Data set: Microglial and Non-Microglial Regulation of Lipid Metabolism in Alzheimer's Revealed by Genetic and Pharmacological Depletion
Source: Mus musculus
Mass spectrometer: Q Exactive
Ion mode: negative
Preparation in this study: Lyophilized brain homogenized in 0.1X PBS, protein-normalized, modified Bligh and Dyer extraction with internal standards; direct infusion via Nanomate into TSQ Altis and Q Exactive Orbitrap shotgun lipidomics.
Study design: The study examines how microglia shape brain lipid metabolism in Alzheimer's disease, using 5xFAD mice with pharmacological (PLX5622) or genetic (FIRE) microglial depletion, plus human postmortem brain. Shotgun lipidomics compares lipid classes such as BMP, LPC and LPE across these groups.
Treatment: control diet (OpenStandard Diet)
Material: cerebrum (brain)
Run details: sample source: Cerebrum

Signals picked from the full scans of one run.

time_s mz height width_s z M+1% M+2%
214 610.449 5.2e4 4 - - -
214 779.560 4.5e4 6 - - -
214 936.838 4.2e4 7 - - -
214 892.615 3.7e4 9 - - -
214 871.946 3.6e4 8 - - -
214 734.468 3.3e4 6 - - -
214 802.513 3.3e4 6 - - -
214 784.984 3.0e4 8 - - -
214 974.827 3.0e4 29 - - -
214 835.622 2.7e4 6 - - -
214 821.543 2.7e4 14 - - -
214 752.846 2.7e4 12 - - -
214 845.563 2.7e4 13 - - -
214 742.954 2.6e4 8 - - -
214 993.924 2.6e4 14 - - -
214 614.462 2.4e4 9 - - -
214 852.952 2.3e4 14 - - -
214 820.947 2.3e4 4 - - -
214 552.271 2.3e4 9 - - -
214 680.361 2.7e4 19 - - -
215 776.435 4.5e4 8 - - -
215 834.566 2.9e4 9 - - -
215 650.941 2.9e4 3 - - -
216 595.231 2.9e4 10 - - -
216 824.573 2.4e4 5 - - -
217 774.960 2.7e4 4 - - -
218 817.932 2.7e4 5 - - -
218 684.943 3.1e4 8 - - -
220 712.368 2.6e4 10 - - -
221 713.492 2.8e4 3 - - -
222 820.947 2.5e4 5 - - -
222 575.465 2.3e4 8 - - -
222 634.946 2.3e4 7 - - -
223 812.539 6.2e4 3 - - -
223 892.615 4.4e4 7 - - -
223 638.293 2.4e4 22 - - -
223 627.408 2.3e4 5 - - -
224 633.323 3.2e4 9 - - -
224 734.468 3.0e4 7 - - -
224 890.949 2.5e4 4 - - -
225 780.527 2.9e4 12 - - -
225 834.946 2.5e4 5 - - -
225 789.526 2.4e4 4 - - -
228 834.566 2.7e4 9 - - -
228 743.439 2.4e4 4 - - -
229 581.512 2.3e4 7 - - -
230 678.462 2.8e4 8 - - -
230 982.861 2.8e4 6 - - -
233 821.543 2.4e4 9 - - -
233 796.444 2.3e4 10 - - -
233 580.646 2.3e4 2 - - -
234 891.919 2.7e4 12 - - -
234 824.958 2.6e4 9 - - -
234 846.526 2.4e4 4 - - -
234 835.486 2.3e4 19 - - -
234 653.461 2.5e4 50 - - -
235 674.374 2.3e4 5 - - -
